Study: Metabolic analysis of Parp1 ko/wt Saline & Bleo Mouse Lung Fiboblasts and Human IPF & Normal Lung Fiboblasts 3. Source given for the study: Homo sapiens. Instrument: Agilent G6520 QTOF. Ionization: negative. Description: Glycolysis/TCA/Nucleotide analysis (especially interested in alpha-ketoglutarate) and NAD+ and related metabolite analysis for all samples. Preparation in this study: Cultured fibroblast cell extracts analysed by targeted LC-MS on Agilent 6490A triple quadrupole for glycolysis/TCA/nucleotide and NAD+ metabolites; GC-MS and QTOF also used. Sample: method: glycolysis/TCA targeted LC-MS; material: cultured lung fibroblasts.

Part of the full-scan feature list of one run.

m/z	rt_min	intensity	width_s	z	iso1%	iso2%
968.985	5.86	7.9e2	10	-	-	-
849.353	5.86	7.3e2	37	-	-	-
940.997	5.88	1.2e3	19	-	-	-
241.073	5.88	9.6e2	22	-	-	-
181.057	5.90	8.0e2	7	-	-	-
978.976	5.91	2.7e3	47	-	-	-
198.076	5.91	1.4e3	29	-	-	-
574.219	5.91	1.3e3	30	-	-	-
177.041	5.91	8.2e2	12	-	-	-
387.176	5.93	2.8e3	10	-	-	-
442.125	5.93	9.1e2	37	-	-	-
125.009	5.93	9.1e2	17	-	-	-
830.320	5.95	9.7e2	47	-	-	-
158.124	5.95	8.5e2	19	-	-	-
750.534	5.95	7.7e2	13	-	-	-
422.176	5.96	1.4e3	29	-	-	-
736.267	5.96	8.5e2	27	-	-	-
357.931	5.96	8.2e2	51	-	-	-
201.036	5.96	7.5e2	12	-	-	-
945.348	5.96	7.2e2	21	-	-	-
461.186	5.98	1.1e3	27	-	-	-
187.126	5.98	8.5e2	17	-	-	-
197.022	6.00	2.3e3	39	-	-	-
636.184	6.00	1.2e3	44	-	-	-
432.141	6.00	9.4e2	20	-	-	-
305.243	6.00	8.1e2	6	-	-	-
717.285	6.00	7.9e2	32	-	-	-
265.155	6.01	1.1e3	32	-	-	-
432.145	6.01	9.4e2	37	-	-	-
891.288	6.01	8.3e2	31	-	-	-
147.045	6.03	2.5e3	35	-	-	-
398.115	6.03	8.1e2	11	-	-	-
969.003	6.03	7.2e2	34	-	-	-
341.107	6.05	7.5e2	34	-	-	-
377.229	6.05	7.1e2	18	-	-	-
808.274	6.06	2.8e3	59	-	-	-
364.187	6.06	9.1e2	16	-	-	-
796.280	6.06	9.0e2	25	-	-	-
945.355	6.06	7.6e2	34	-	-	-
577.159	6.08	1.1e3	49	-	-	-
269.246	6.08	8.3e2	17	-	-	-
319.101	6.10	1.4e3	43	-	-	-
305.020	6.10	8.6e2	25	-	-	-
349.204	6.10	8.4e2	9	-	-	-
352.082	6.11	2.4e3	77	-	-	-
197.022	6.11	2.4e3	34	-	-	-
550.177	6.11	1.9e3	53	-	-	-
770.296	6.11	1.1e3	51	-	-	-
283.086	6.13	2.3e3	46	1	31	-
261.060	6.13	9.7e2	11	-	-	-
216.035	6.13	7.1e2	17	-	-	-
305.249	6.13	7.1e2	15	-	-	-
539.182	6.15	2.5e3	39	1	34	-
244.084	6.15	1.7e3	31	-	-	-
125.002	6.15	9.7e2	29	-	-	-
309.150	6.15	7.5e2	10	-	-	-
177.043	6.15	7.2e2	7	-	-	-
285.100	6.18	2.5e3	262	-	-	-
469.103	6.18	1.8e3	20	-	-	-
269.242	6.18	7.9e2	4	-	-	-
187.122	6.18	7.7e2	12	-	-	-
150.041	6.21	2.5e3	42	-	-	-
832.266	6.21	1.3e3	32	-	-	-
450.204	6.21	9.4e2	53	-	-	-
158.125	6.21	9.0e2	34	-	-	-
809.277	6.21	8.6e2	54	-	-	-
221.121	6.23	1.0e3	7	-	-	-
221.068	6.23	8.5e2	13	-	-	-
634.187	6.25	2.6e3	68	-	-	-
319.099	6.25	1.1e3	19	-	-	-
891.288	6.25	1.0e3	13	-	-	-
780.026	6.25	9.3e2	73	-	-	-
380.085	6.25	8.5e2	36	-	-	-
217.009	6.26	3.1e3	39	-	-	-
1008.007	6.26	1.0e3	16	1	40	-
299.000	6.26	9.4e2	32	-	-	-
486.181	6.28	1.0e3	26	-	-	-
154.944	6.28	9.5e2	15	-	-	-
92.927	6.28	9.0e2	67	-	-	-
796.267	6.28	7.6e2	16	-	-	-
302.101	6.30	1.6e3	65	-	-	-
690.247	6.30	1.5e3	66	-	-	-
282.248	6.31	1.1e3	43	-	-	-
482.125	6.31	1.0e3	18	-	-	-
269.244	6.31	1.0e3	4	-	-	-
177.038	6.31	9.2e2	9	-	-	-
607.132	6.31	7.2e2	43	-	-	-
575.163	6.33	2.8e3	46	1	29	-
389.192	6.33	8.4e2	14	-	-	-
635.190	6.33	7.4e2	32	-	-	-
319.095	6.35	1.2e3	23	-	-	-
1008.002	6.35	1.0e3	19	-	-	-
398.119	6.35	7.4e2	5	-	-	-
183.005	6.36	8.9e2	16	-	-	-
341.109	6.36	7.1e2	5	-	-	-
540.185	6.38	8.2e2	18	-	-	-
757.979	6.38	7.4e2	73	-	-	-
221.073	6.40	9.2e2	12	-	-	-
378.088	6.41	1.5e3	55	-	-	-
208.071	6.41	1.5e3	42	-	-	-
